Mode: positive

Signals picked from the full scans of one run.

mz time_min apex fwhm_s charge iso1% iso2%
567.294 3.27 4.6e3 2 2 62 -
678.395 3.28 3.3e3 2 - - -
553.782 3.28 1.3e4 3 2 36 -
553.531 3.28 1.1e4 3 2 86 -
738.369 3.28 5.8e3 3 - - -
678.051 3.28 2.8e3 2 - - -
203.064 3.29 7.6e3 4 - - -
737.698 3.29 6.6e3 3 3 122 -
641.809 3.29 5.3e3 3 2 69 -
167.549 3.29 3.3e3 227 - - -
841.113 3.29 3.0e3 3 3 128 -
256.171 3.29 2.9e3 2 - - -
738.711 3.29 2.7e3 3 - - -
239.969 3.30 9.3e3 4 - - -
272.936 3.30 8.7e3 5 - - -
631.339 3.30 6.3e3 3 2 40 -
631.088 3.30 4.9e3 2 2 98 -
315.077 3.30 4.7e3 2 - - -
736.382 3.31 3.6e3 3 2 70 -
732.841 3.32 4.7e3 3 - - -
976.113 3.32 3.9e3 3 3 159 -
732.338 3.32 3.3e3 3 - - -
666.853 3.32 2.7e3 3 2 74 -
285.131 3.32 9.7e3 3 - - -
239.966 3.32 8.8e3 3 - - -
725.173 3.32 5.1e3 4 - - -
732.588 3.32 4.7e3 3 2 77 -
869.612 3.32 4.3e3 3 - - -
724.846 3.32 3.8e3 2 3 150 -
369.145 3.32 3.8e3 3 - - -
996.607 3.32 3.7e3 3 - - -
830.845 3.32 3.6e3 6 - - -
651.210 3.33 1.2e4 3 - - -
185.114 3.33 1.1e4 2 - - -
869.814 3.33 5.7e3 3 - - -
725.020 3.33 5.7e3 3 - - -
870.016 3.33 5.5e3 3 - - -
849.858 3.33 4.7e3 5 - - -
906.096 3.33 4.2e3 4 - - -
247.083 3.33 4.1e3 3 - - -
591.641 3.33 3.9e3 3 3 97 -
870.216 3.33 3.6e3 3 - - -
850.064 3.33 3.5e3 4 - - -
857.468 3.33 3.0e3 4 - - -
650.980 3.33 2.0e4 4 - - -
939.739 3.33 1.4e4 4 3 121 -
940.180 3.33 1.3e4 5 - - -
846.468 3.33 9.2e3 4 - - -
940.293 3.33 9.1e3 4 - - -
766.857 3.33 7.2e3 5 - - -
712.010 3.33 5.7e3 3 - - -
905.917 3.33 5.6e3 4 - - -
604.625 3.33 4.4e3 3 - - -
664.612 3.33 4.0e3 5 - - -
944.177 3.33 3.7e3 3 - - -
767.015 3.33 3.6e3 3 - - -
712.295 3.33 3.5e3 4 - - -
848.170 3.33 3.2e3 3 - - -
713.947 3.33 3.1e3 4 - - -
781.407 3.33 3.0e3 2 3 82 -
943.954 3.33 2.9e3 3 3 117 -
651.054 3.34 2.1e4 3 - - -
939.849 3.34 1.8e4 4 - - -
705.478 3.34 1.7e4 4 - - -
769.609 3.34 1.2e4 4 - - -
939.624 3.34 9.4e3 5 3 197 -
766.702 3.34 7.4e3 3 - - -
712.155 3.34 6.1e3 3 - - -
705.642 3.34 5.9e3 5 - - -
996.506 3.34 3.8e3 5 - - -
752.396 3.34 3.1e3 2 - - -
665.023 3.34 2.7e3 3 3 79 -
846.372 3.34 1.5e4 2 - - -
762.378 3.34 6.2e3 2 2 68 -
858.813 3.34 4.2e3 2 - - -
772.603 3.34 4.1e3 4 - - -
940.515 3.34 3.3e3 5 - - -
848.365 3.34 2.8e3 4 - - -
858.410 3.35 7.3e3 3 - - -
715.509 3.35 6.4e3 2 - - -
858.610 3.35 5.6e3 3 - - -
858.206 3.35 5.4e3 3 - - -
715.343 3.35 5.1e3 3 3 94 -
598.318 3.35 4.0e3 3 2 65 -
715.845 3.35 3.7e3 2 - - -
714.732 3.35 3.6e3 1 - - -
848.268 3.35 3.5e3 3 - - -
944.066 3.35 3.4e3 3 - - -
713.838 3.35 2.9e3 3 - - -
240.150 3.35 1.4e4 3 - - -
598.312 3.35 4.4e3 2 2 59 -
849.961 3.35 4.3e3 4 - - -
832.993 3.35 3.4e3 3 - - -
859.010 3.35 2.9e3 3 - - -
940.405 3.36 5.8e3 4 - - -
832.797 3.36 4.4e3 3 - - -
694.169 3.36 3.9e3 3 3 70 -
832.594 3.36 3.8e3 3 - - -
724.653 3.36 2.9e3 2 - - -
848.458 3.36 2.7e3 2 - - -
738.137 3.36 7.3e3 3 2 56 -
737.889 3.36 4.8e3 3 2 136 -
694.003 3.36 2.8e3 2 2 99 -
594.546 3.37 7.6e3 3 - - -
641.249 3.37 9.7e3 3 3 102 -
594.296 3.37 6.1e3 3 2 86 -
641.912 3.37 5.6e3 3 3 59 -
628.597 3.37 4.1e3 3 3 85 -
961.365 3.37 3.7e3 2 2 82 -
887.777 3.37 3.6e3 3 - - -
481.190 3.37 3.0e3 2 - - -
481.438 3.37 2.8e3 2 - - -
792.058 3.38 3.1e3 3 3 114 -
257.135 3.38 2.9e3 4 - - -
653.891 3.38 2.8e3 3 3 94 -
998.811 3.38 5.7e3 3 - - -
341.131 3.38 3.4e3 3 - - -
256.954 3.39 2.9e3 6 - - -
998.687 3.39 6.4e3 3 - - -
655.952 3.39 5.9e3 3 - - -
656.154 3.39 5.3e3 3 - - -
819.689 3.39 5.2e3 3 2 70 -
726.914 3.39 5.0e3 3 - - -
726.662 3.39 3.6e3 2 2 115 -
272.936 3.40 8.3e3 3 - - -
656.352 3.40 3.6e3 2 - - -
819.435 3.40 3.5e3 4 2 138 -
922.615 3.40 3.4e3 4 - - -
655.753 3.40 2.9e3 3 - - -
766.783 3.40 2.6e3 4 - - -
991.436 3.41 4.5e3 3 - - -
755.054 3.41 3.2e3 4 - - -
693.604 3.41 2.8e3 3 - - -
933.062 3.41 5.2e3 4 - - -
236.999 3.41 2.8e3 4 - - -
744.924 3.41 2.8e3 1 - - -
991.314 3.42 8.0e3 3 - - -
932.823 3.42 4.3e3 3 - - -
922.503 3.42 3.6e3 4 - - -
203.064 3.43 8.8e3 3 - - -
805.388 3.43 4.9e3 3 - - -
805.787 3.43 3.6e3 2 - - -
256.958 3.43 2.7e3 3 - - -
257.979 3.44 6.7e3 6 - - -
805.588 3.44 5.2e3 3 - - -
805.187 3.44 4.3e3 3 1 38 -
873.945 3.44 4.0e3 3 2 82 -
881.220 3.44 2.8e3 2 - - -
282.907 3.45 3.7e3 10 - - -
257.975 3.45 6.8e3 150 - - -
236.999 3.45 3.0e3 3 - - -
545.645 3.46 6.6e3 3 3 110 -
817.960 3.46 3.8e3 2 2 95 -
218.974 3.46 3.0e3 7 - - -
752.902 3.46 3.2e3 3 - - -
829.456 3.46 2.7e3 3 2 75 -
786.599 3.47 2.7e3 8 - - -
678.501 3.47 4.4e3 4 - - -
837.996 3.47 3.1e3 3 - - -
573.278 3.47 2.9e3 3 2 53 -
724.206 3.47 2.8e3 2 - - -
834.996 3.48 1.4e4 4 - - -
723.798 3.48 1.3e4 4 - - -
775.642 3.48 9.8e3 2 - - -
239.966 3.48 9.2e3 2 - - -
723.930 3.48 9.1e3 5 - - -
904.498 3.48 8.0e3 4 - - -
904.666 3.48 6.2e3 3 - - -
678.692 3.48 5.4e3 4 - - -
724.067 3.48 5.4e3 2 - - -
986.626 3.48 5.3e3 3 - - -
724.856 3.48 2.7e3 2 - - -
304.248 3.48 9.1e3 3 1 21 -
904.834 3.48 4.1e3 3 - - -
229.143 3.48 4.1e3 5 - - -
720.789 3.48 3.2e3 2 2 80 -
668.710 3.48 3.1e3 2 - - -
835.385 3.49 6.0e3 4 - - -
668.510 3.49 3.1e3 3 - - -
344.874 3.50 4.0e3 88 - - -
878.346 3.50 3.3e3 3 1 61 -
219.896 3.50 2.8e3 11 - - -
331.209 3.50 7.6e3 4 - - -
219.899 3.50 2.7e3 5 - - -
98.984 3.51 5.2e3 3 - - -
183.078 3.51 2.9e3 2 - - -
734.763 3.52 1.8e4 2 - - -
198.942 3.52 1.5e4 2 - - -
318.880 3.52 9.7e3 3 - - -
280.100 3.52 6.3e3 2 - - -
275.983 3.52 2.6e3 4 - - -
185.022 3.52 6.8e3 36 - - -
274.965 3.52 3.2e3 12 - - -
256.954 3.52 3.2e3 4 - - -
199.189 3.54 4.1e3 181 - - -
171.148 3.54 1.6e4 3 1 9 -
620.255 3.54 6.5e3 3 2 55 -
231.907 3.54 5.6e3 8 - - -
775.495 3.54 4.1e3 3 - - -
690.379 3.55 2.7e3 3 - - -
298.040 3.55 2.7e3 8 - - -
712.047 3.55 1.0e4 3 3 112 -
678.570 3.56 1.4e4 3 - - -
678.772 3.56 1.4e4 3 - - -
847.963 3.56 1.2e4 3 2 62 -
847.707 3.56 8.1e3 2 2 139 -
648.766 3.56 6.1e3 2 2 62 -
686.361 3.56 4.3e3 2 - - -
282.903 3.56 3.6e3 3 - - -
486.481 3.56 2.8e3 2 - - -
629.789 3.56 2.8e3 3 2 73 -
678.371 3.56 7.5e3 3 - - -
679.174 3.56 5.0e3 3 - - -
686.164 3.56 4.5e3 2 - - -
857.454 3.56 3.4e3 3 - - -
857.699 3.56 3.2e3 3 - - -
236.999 3.56 3.0e3 58 - - -
689.877 3.56 3.0e3 4 - - -
647.975 3.56 3.0e3 3 - - -
648.644 3.56 2.7e3 2 - - -
678.974 3.57 8.4e3 3 - - -
779.731 3.57 3.2e3 2 3 109 -
725.843 3.60 6.7e3 2 2 91 -
970.424 3.60 6.6e3 3 2 96 -
733.828 3.60 6.0e3 3 2 83 -
736.841 3.60 3.6e3 2 2 77 -
659.936 3.60 2.9e3 2 3 99 -
714.857 3.60 2.1e4 2 2 71 -
476.906 3.60 1.6e4 3 3 77 -
613.343 3.60 1.4e4 2 2 64 -
717.863 3.60 5.0e3 2 2 76 -
489.555 3.60 3.5e3 2 3 79 -
998.298 3.60 2.8e3 3 - - -
471.582 3.60 2.7e3 2 3 102 -
236.168 3.61 5.0e3 3 - - -
607.801 3.61 5.4e3 3 - - -
607.554 3.61 5.0e3 3 - - -
607.301 3.61 4.3e3 3 - - -
998.500 3.61 4.0e3 3 - - -
809.398 3.61 3.2e3 3 3 145 -
217.104 3.62 5.7e3 2 - - -
295.049 3.62 4.4e3 3 - - -
149.060 3.62 1.5e4 3 1 11 -
199.131 3.62 5.4e3 2 - - -
402.158 3.63 4.2e3 2 - - -
177.952 3.63 3.0e3 45 - - -
646.575 3.63 1.6e4 3 2 51 -
233.199 3.63 1.2e4 3 - - -
646.322 3.63 1.2e4 3 2 107 -
861.427 3.63 5.5e3 3 3 136 -
380.173 3.63 4.5e3 2 - - -
312.153 3.64 4.2e3 3 - - -
256.954 3.64 3.1e3 4 - - -
921.896 3.65 7.4e3 2 - - -
788.679 3.65 5.1e3 3 2 141 -
768.084 3.65 3.8e3 4 - - -
456.185 3.65 3.1e3 2 - - -
768.421 3.65 9.1e3 3 - - -
788.932 3.65 9.0e3 2 2 52 -
921.906 3.65 7.4e3 3 - - -
922.102 3.65 7.2e3 3 - - -
921.702 3.65 6.1e3 3 - - -
768.751 3.65 4.9e3 3 - - -
922.304 3.65 4.5e3 3 - - -
234.206 3.65 3.5e3 3 - - -
768.252 3.66 6.2e3 3 3 118 -
922.502 3.66 2.9e3 2 - - -
921.502 3.66 2.6e3 3 - - -
255.945 3.67 1.8e4 8 - - -
272.933 3.67 9.1e3 50 - - -
737.403 3.68 1.7e4 3 - - -
884.480 3.68 1.4e4 3 - - -
884.881 3.68 1.4e4 3 - - -
737.735 3.68 9.3e3 3 - - -
688.047 3.68 4.7e3 3 3 121 -
711.401 3.68 4.0e3 3 2 102 -
892.281 3.68 3.6e3 2 - - -
764.409 3.68 3.6e3 3 - - -
916.889 3.68 3.4e3 2 - - -
743.727 3.68 3.3e3 2 3 79 -
892.472 3.68 3.0e3 3 - - -
892.071 3.68 3.0e3 1 - - -
917.493 3.68 2.9e3 3 - - -
884.676 3.68 1.6e4 3 - - -
737.234 3.68 1.2e4 3 3 124 -
885.078 3.68 9.5e3 3 - - -
884.275 3.68 6.3e3 3 - - -
885.280 3.68 5.8e3 3 - - -
737.068 3.68 5.8e3 2 1 49 -
917.092 3.68 3.6e3 3 - - -
298.043 3.69 2.7e3 21 - - -
663.062 3.69 2.7e3 2 - - -
726.644 3.70 5.8e3 2 2 49 -
726.393 3.71 3.8e3 3 2 132 -
913.404 3.72 3.3e3 3 - - -
903.912 3.72 3.3e3 2 2 72 -
904.165 3.72 3.1e3 2 - - -
256.954 3.73 3.2e3 5 - - -
595.348 3.73 1.5e4 3 1 33 -
786.601 3.74 2.9e3 3 - - -
274.965 3.74 3.2e3 14 - - -
337.226 3.75 9.4e3 3 - - -
885.285 3.75 3.3e3 2 - - -
239.966 3.75 9.5e3 13 - - -
891.036 3.75 4.3e3 3 - - -
891.235 3.75 4.1e3 2 - - -
890.843 3.75 3.7e3 2 - - -
742.709 3.75 3.4e3 2 - - -
742.527 3.75 3.0e3 2 2 73 -
837.453 3.76 9.0e3 2 - - -
837.657 3.76 7.0e3 3 - - -
837.254 3.76 6.6e3 3 - - -
837.856 3.76 5.6e3 2 - - -
264.121 3.76 4.7e3 3 - - -
837.055 3.76 3.7e3 3 1 69 -
740.027 3.76 3.0e3 3 3 111 -
768.238 3.77 1.1e4 3 3 74 -
946.503 3.77 1.0e4 3 - - -
946.702 3.77 9.8e3 3 - - -
788.921 3.77 8.5e3 3 - - -
946.904 3.77 7.1e3 3 - - -
946.301 3.77 6.9e3 3 - - -
773.165 3.77 6.0e3 3 - - -
918.689 3.77 5.1e3 3 - - -
853.463 3.77 4.6e3 3 - - -
765.577 3.77 4.4e3 3 3 76 -
853.664 3.77 4.2e3 3 - - -
765.407 3.77 4.0e3 3 3 99 -
892.993 3.77 4.0e3 3 2 62 -
658.776 3.77 3.9e3 3 - - -
947.102 3.77 3.7e3 3 - - -
918.881 3.77 3.4e3 3 - - -
767.902 3.77 3.3e3 1 - - -
853.257 3.77 3.1e3 3 - - -
929.061 3.77 3.0e3 3 - - -
926.074 3.77 2.9e3 3 - - -
946.100 3.77 2.9e3 3 - - -
954.289 3.77 2.7e3 2 - - -
761.580 3.78 2.1e4 3 1 49 -
914.695 3.78 2.1e4 3 - - -
913.692 3.78 1.9e4 3 - - -
921.684 3.78 1.3e4 3 - - -
921.886 3.78 1.0e4 3 - - -
768.070 3.78 8.4e3 3 3 116 -
922.082 3.78 7.9e3 3 - - -
789.255 3.78 5.3e3 3 - - -
922.282 3.78 5.2e3 2 - - -
772.913 3.78 5.0e3 2 2 126 -
918.490 3.78 4.5e3 3 - - -
658.634 3.78 4.2e3 3 - - -
747.409 3.78 4.0e3 3 - - -
653.211 3.78 3.9e3 3 - - -
653.355 3.78 3.9e3 3 - - -
918.285 3.78 3.5e3 3 - - -
954.092 3.78 3.3e3 2 - - -
929.478 3.78 3.3e3 3 - - -
747.209 3.78 3.3e3 3 - - -
933.760 3.78 3.2e3 5 2 79 -
926.277 3.78 2.8e3 3 - - -
658.919 3.78 2.6e3 3 - - -
921.479 3.78 8.3e3 3 1 27 -
788.758 3.78 6.5e3 3 3 131 -
653.069 3.78 3.2e3 3 - - -
809.597 3.78 2.8e3 3 - - -
834.423 3.78 2.6e3 4 - - -
385.147 3.79 2.2e4 3 1 17 -
401.115 3.79 2.8e3 3 - - -
505.720 3.80 3.3e3 3 - - -
835.446 3.80 3.7e3 3 3 90 -
219.896 3.81 3.1e3 19 - - -
204.174 3.82 3.2e3 2 - - -
844.853 3.82 3.1e3 2 - - -
802.423 3.82 2.8e3 2 3 110 -
844.254 3.83 1.1e4 3 - - -
844.451 3.83 8.8e3 3 - - -
844.051 3.83 7.1e3 3 - - -
676.800 3.83 5.8e3 3 2 66 -
657.824 3.83 4.3e3 3 2 66 -
282.907 3.83 3.9e3 3 - - -
255.942 3.83 1.6e4 4 - - -
844.655 3.83 4.8e3 2 - - -
315.177 3.84 3.4e3 3 - - -
872.998 3.84 2.8e3 3 - - -
872.798 3.84 3.4e3 3 - - -
962.450 3.84 3.1e3 2 - - -
807.436 3.84 3.0e3 2 - - -
807.636 3.84 2.8e3 2 - - -
914.487 3.85 7.4e3 3 - - -
872.605 3.85 3.6e3 3 - - -
807.837 3.85 3.4e3 3 - - -
975.428 3.85 3.2e3 2 - - -
893.240 3.85 2.9e3 2 - - -
866.867 3.86 1.8e4 3 - - -
866.667 3.86 1.5e4 3 - - -
867.067 3.86 1.4e4 3 - - -
867.269 3.86 9.8e3 3 - - -
866.464 3.86 6.0e3 2 1 84 -
874.455 3.86 3.7e3 3 - - -
785.729 3.86 3.2e3 3 - - -
874.653 3.86 2.9e3 2 - - -
